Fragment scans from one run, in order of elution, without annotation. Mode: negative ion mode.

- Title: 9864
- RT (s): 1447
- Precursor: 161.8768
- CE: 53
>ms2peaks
91.989/0.33
91.994/0.25
143.867/1.00
161.877/0.72
END

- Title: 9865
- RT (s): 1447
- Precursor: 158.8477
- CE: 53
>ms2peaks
51.589/0.46
91.992/0.57
126.628/0.55
158.848/1.00
END

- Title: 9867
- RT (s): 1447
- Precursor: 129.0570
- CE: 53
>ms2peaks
64.977/0.18
70.929/0.17
84.944/1.00
118.023/0.19
END

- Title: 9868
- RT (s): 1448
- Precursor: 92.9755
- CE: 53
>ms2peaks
54.251/0.75
55.753/0.75
63.351/1.00
83.531/0.84
END

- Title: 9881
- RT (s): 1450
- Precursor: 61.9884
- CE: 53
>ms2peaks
61.988/1.00
END

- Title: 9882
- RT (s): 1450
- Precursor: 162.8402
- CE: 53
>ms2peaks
50.950/0.03
60.075/0.03
61.989/0.19
84.027/0.04
151.977/0.04
162.841/1.00
END

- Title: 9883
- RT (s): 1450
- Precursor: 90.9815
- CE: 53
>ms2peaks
52.976/0.93
60.358/0.95
60.891/1.00
END

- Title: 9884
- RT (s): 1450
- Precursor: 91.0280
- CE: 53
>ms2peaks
51.933/0.97
55.004/0.80
58.078/0.90
58.993/1.00
61.037/0.74
65.975/0.92
67.095/0.86
68.053/0.94
74.046/0.92
74.909/0.98
74.985/0.94
END

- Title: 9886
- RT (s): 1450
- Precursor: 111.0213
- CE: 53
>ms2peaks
51.759/0.53
58.325/0.53
68.954/0.55
70.569/0.52
72.552/0.59
72.733/0.62
84.773/0.54
91.992/0.92
111.021/1.00
END

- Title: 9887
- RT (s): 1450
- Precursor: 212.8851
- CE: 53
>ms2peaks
61.988/0.70
67.923/0.12
83.054/0.12
91.989/0.20
120.900/1.00
135.136/0.14
END

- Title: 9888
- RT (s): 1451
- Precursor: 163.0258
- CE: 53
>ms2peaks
61.988/1.00
70.948/0.29
98.913/0.25
END

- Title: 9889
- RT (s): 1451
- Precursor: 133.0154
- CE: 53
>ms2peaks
50.794/0.17
59.865/0.18
60.051/0.18
68.996/1.00
73.752/0.20
86.792/0.20
END

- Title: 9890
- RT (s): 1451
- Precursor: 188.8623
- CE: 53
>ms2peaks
61.988/1.00
91.990/0.22
124.893/0.24
142.870/0.27
END

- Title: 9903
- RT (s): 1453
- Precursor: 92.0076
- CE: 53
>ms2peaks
72.461/0.82
78.008/1.00
83.225/0.78
END

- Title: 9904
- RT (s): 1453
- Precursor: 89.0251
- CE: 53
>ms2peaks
63.891/0.02
71.014/0.04
75.965/0.02
87.009/0.02
89.025/1.00
END

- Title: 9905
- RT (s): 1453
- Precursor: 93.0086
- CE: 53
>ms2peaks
50.537/0.83
50.769/0.83
51.761/0.88
53.244/0.92
59.300/1.00
61.446/0.94
62.480/0.83
END

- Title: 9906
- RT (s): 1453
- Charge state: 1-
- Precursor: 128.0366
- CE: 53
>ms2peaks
54.844/0.09
58.451/0.10
61.456/0.09
72.157/0.11
86.506/0.11
91.994/0.13
108.519/0.13
128.037/1.00
END

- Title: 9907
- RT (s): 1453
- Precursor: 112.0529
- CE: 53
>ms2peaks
56.745/0.06
63.400/0.07
67.035/0.06
78.223/0.06
89.184/0.07
112.053/1.00
END

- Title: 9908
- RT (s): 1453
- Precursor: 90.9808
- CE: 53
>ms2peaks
55.111/0.78
59.339/0.84
75.565/0.94
86.623/1.00
END

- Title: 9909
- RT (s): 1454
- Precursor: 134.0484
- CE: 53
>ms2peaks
63.190/0.17
80.758/0.18
92.026/0.24
107.037/0.55
134.048/1.00
END

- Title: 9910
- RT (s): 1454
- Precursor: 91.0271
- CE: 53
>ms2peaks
70.828/1.00
77.281/1.00
END

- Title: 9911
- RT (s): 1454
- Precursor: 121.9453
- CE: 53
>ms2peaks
61.988/1.00
74.069/0.12
91.990/0.19
94.031/0.27
98.898/0.14
END

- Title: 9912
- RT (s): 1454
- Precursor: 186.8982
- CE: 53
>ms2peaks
53.669/0.04
56.125/0.05
61.988/1.00
75.247/0.05
77.204/0.05
84.443/0.05
91.990/0.09
108.331/0.05
122.896/0.36
END

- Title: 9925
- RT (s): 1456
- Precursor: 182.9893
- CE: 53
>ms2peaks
68.996/1.00
112.987/0.23
END

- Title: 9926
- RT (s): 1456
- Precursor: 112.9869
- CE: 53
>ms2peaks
68.996/1.00
END

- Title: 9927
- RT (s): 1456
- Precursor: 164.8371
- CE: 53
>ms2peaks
78.959/0.12
91.989/0.11
104.036/0.10
154.825/0.09
164.838/1.00
END

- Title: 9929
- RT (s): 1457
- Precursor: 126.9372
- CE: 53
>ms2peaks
54.858/0.08
73.002/0.09
78.879/0.11
82.947/1.00
103.843/0.12
107.282/0.09
END

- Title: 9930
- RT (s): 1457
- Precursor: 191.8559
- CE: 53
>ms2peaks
61.988/1.00
107.132/0.05
121.854/0.05
145.864/0.39
163.874/0.28
173.868/0.05
END

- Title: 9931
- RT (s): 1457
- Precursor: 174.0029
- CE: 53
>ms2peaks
53.962/0.11
55.959/0.13
61.988/1.00
70.029/0.13
72.927/0.13
102.045/0.14
END

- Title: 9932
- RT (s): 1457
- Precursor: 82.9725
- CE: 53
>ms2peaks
50.853/0.82
57.656/1.00
END

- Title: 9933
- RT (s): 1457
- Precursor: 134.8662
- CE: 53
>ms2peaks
65.015/0.42
66.010/0.17
77.018/0.08
89.025/0.35
91.992/0.11
92.026/1.00
134.867/0.73
END

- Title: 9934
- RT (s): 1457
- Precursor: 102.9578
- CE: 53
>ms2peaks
51.326/0.84
51.957/0.83
55.587/0.81
59.003/1.00
59.014/0.92
62.261/0.82
68.228/0.98
75.189/0.83
96.341/0.93
END

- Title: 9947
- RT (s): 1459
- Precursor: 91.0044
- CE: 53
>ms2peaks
59.142/1.00
68.831/1.00
68.958/1.00
86.326/0.98
END

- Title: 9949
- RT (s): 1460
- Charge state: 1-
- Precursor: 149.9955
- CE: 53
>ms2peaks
53.763/0.76
61.099/0.78
79.851/0.67
84.703/0.86
91.991/1.00
END

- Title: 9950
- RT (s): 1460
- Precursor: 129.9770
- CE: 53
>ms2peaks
61.988/1.00
END

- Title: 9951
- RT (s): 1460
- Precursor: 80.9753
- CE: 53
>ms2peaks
54.180/0.94
69.068/1.00
70.986/0.90
END

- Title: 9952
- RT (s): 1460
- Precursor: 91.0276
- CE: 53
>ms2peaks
51.621/0.90
52.853/0.95
53.961/0.90
56.229/0.85
69.128/0.96
70.873/0.94
79.275/1.00
85.257/0.83
END

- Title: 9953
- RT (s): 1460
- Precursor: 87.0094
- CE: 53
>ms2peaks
61.468/0.85
63.597/0.79
71.507/0.95
78.941/0.92
87.009/1.00
END

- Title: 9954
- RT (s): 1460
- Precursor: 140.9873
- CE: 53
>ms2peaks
51.072/0.72
56.845/0.90
85.133/0.86
118.696/0.83
127.204/0.87
130.295/1.00
END

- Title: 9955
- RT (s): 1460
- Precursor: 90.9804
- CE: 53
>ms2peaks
77.902/1.00
END

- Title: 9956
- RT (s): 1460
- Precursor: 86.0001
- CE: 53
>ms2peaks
60.196/0.22
62.121/0.26
64.130/0.23
67.389/0.24
86.000/1.00
END

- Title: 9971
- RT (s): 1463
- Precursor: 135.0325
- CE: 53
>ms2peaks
65.015/0.46
66.010/0.11
89.025/0.35
91.992/0.12
92.027/1.00
135.033/0.84
END

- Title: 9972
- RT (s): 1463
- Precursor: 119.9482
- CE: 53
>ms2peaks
61.988/1.00
END

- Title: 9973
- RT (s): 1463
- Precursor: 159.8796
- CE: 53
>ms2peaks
56.040/0.12
61.988/0.80
91.992/0.20
139.111/0.15
141.870/1.00
159.880/0.78
END

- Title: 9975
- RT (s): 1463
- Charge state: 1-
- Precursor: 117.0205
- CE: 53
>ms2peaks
61.957/0.14
73.030/1.00
109.955/0.17
END

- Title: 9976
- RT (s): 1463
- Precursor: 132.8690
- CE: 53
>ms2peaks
56.958/0.10
66.909/0.12
68.996/0.38
91.992/0.17
112.987/0.17
115.005/0.21
132.869/1.00
END

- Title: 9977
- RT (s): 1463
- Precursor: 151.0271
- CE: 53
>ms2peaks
54.082/0.48
63.075/0.59
64.003/0.56
65.916/0.69
94.872/0.61
102.026/0.72
108.022/1.00
151.027/0.90
END

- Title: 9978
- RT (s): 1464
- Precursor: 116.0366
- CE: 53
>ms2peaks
87.646/1.00
END

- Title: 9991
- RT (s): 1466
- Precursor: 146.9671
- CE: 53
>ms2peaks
61.988/1.00
END

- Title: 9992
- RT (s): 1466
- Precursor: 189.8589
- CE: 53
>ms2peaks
61.988/1.00
143.867/0.63
161.877/0.47
189.859/0.07
END

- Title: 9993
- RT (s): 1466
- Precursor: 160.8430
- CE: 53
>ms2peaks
63.065/0.03
69.013/0.02
91.990/0.05
141.936/0.03
160.843/1.00
END

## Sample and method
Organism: Mus musculus
MS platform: Thermo Q Exactive Orbitrap
Treatment: vehicle (saline)
Time: 4 h after injection
Material: duodenum intestinal content
Sample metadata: sample source: Intestinal content; chromatography: HILIC; Merck SeQuant ZIC-HILIC (150 x 2.1 mm, 5 µm); treatment group: Vehicle
Project: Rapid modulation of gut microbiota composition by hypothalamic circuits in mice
